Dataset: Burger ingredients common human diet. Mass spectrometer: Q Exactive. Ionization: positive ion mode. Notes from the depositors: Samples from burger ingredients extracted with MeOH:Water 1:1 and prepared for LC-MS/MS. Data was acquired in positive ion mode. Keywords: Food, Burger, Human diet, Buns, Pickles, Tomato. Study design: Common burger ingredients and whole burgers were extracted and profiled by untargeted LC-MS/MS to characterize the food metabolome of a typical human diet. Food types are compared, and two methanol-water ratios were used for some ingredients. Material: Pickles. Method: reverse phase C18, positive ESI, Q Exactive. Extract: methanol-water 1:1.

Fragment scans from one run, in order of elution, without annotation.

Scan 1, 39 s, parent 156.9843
M/Z:
74.9312,56.9653,79.0215,97.9914,116.0058,115.9576,133.9681,80.9481,107.0000,96.9219,98.9191,111.0747,151.9789,116.0707
Relative intensity:
100.0,51.0,29.2,19.8,15.6,14.6,14.2,14.1,9.1,7.2,7.2,3.8,3.8,2.2

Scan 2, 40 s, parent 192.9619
M/Z:
135.0030,128.9860,146.9966,80.9481,110.9754,165.0072,56.9653,84.9599,129.0202,152.0318,100.9912,82.9451
Relative intensity:
100.0,24.6,24.3,17.6,13.3,6.3,3.3,2.7,2.6,2.4,2.1,2.1

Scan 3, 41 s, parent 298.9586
M/Z:
80.9481,135.0030,101.0033,298.9586,82.9451,220.9330,226.9372,280.9936,241.0301,263.0130,252.9052,267.0392,239.0453,186.0081,204.0189,212.9572,243.9662,262.9822,259.0104,239.0142,221.0338,144.9875
Relative intensity:
100.0,62.0,33.4,9.6,8.4,6.4,6.2,5.8,4.4,3.2,3.0,3.0,2.6,2.5,2.5,2.3,2.3,2.3,2.3,2.2,2.2,2.1

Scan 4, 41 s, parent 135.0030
M/Z:
135.0030,116.0054,84.9599,107.0001,86.0038,62.9823,56.9653,76.9986,71.0295,102.9705,95.0089,97.9941,79.0216,108.9947,125.0108,74.0240,89.0428,110.0712,117.0029,103.0947,75.0272,86.0966
Relative intensity:
100.0,34.1,23.2,17.5,13.7,8.3,7.0,5.6,5.2,3.6,3.0,2.6,2.5,2.4,2.4,2.0,1.7,1.6,1.6,1.5,1.4,1.2

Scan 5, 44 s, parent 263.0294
M/Z:
80.9481,205.0686,82.9451,135.0029
Relative intensity:
100.0,53.0,28.3,6.0

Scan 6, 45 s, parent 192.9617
M/Z:
135.0030,146.9966,80.9481,128.9861,165.0073,152.0320,110.9755,84.9600,100.9911,56.9654,183.0180
Relative intensity:
100.0,16.0,14.7,14.0,8.8,6.9,6.6,4.8,4.5,3.6,2.1

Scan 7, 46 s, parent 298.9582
M/Z:
80.9481,135.0030,298.9583,226.9369,280.9927,164.9297,241.0300,180.9043,101.0034,239.0150
Relative intensity:
100.0,73.6,11.5,8.4,7.3,5.7,3.8,3.6,3.5,3.3

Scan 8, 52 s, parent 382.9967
M/Z:
174.0140,325.0387,80.9481,231.9726
Relative intensity:
100.0,27.0,16.3,10.0

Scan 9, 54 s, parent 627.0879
M/Z:
174.0140,325.0390,476.0633,195.9971,94.0719,75.0075,200.8650,446.7282
Relative intensity:
100.0,64.5,15.1,6.9,4.5,4.4,4.3,3.9

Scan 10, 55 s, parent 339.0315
M/Z:
80.9481,174.0140,188.0295,184.9802,239.0441,209.9908,221.0336,117.9874,212.9722,238.9510,194.9613,154.9696,177.0255,204.0185,311.9334,98.9756,72.0812,196.9746
Relative intensity:
100.0,80.9,22.5,8.4,8.4,6.2,3.9,3.9,3.6,3.5,3.4,3.0,2.8,2.7,2.7,2.6,2.3,2.3

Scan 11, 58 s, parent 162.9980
M/Z:
62.9823,162.9980,84.9600,85.0292,144.9880,69.0340,99.0445,117.0552,127.0399,110.0127
Relative intensity:
100.0,34.6,18.3,8.3,3.3,2.8,2.7,2.4,2.1,2.0

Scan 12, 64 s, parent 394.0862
M/Z:
210.0504,207.0240,135.0030,322.0639,70.0655,394.0855
Relative intensity:
100.0,26.2,16.0,2.8,2.4,2.3
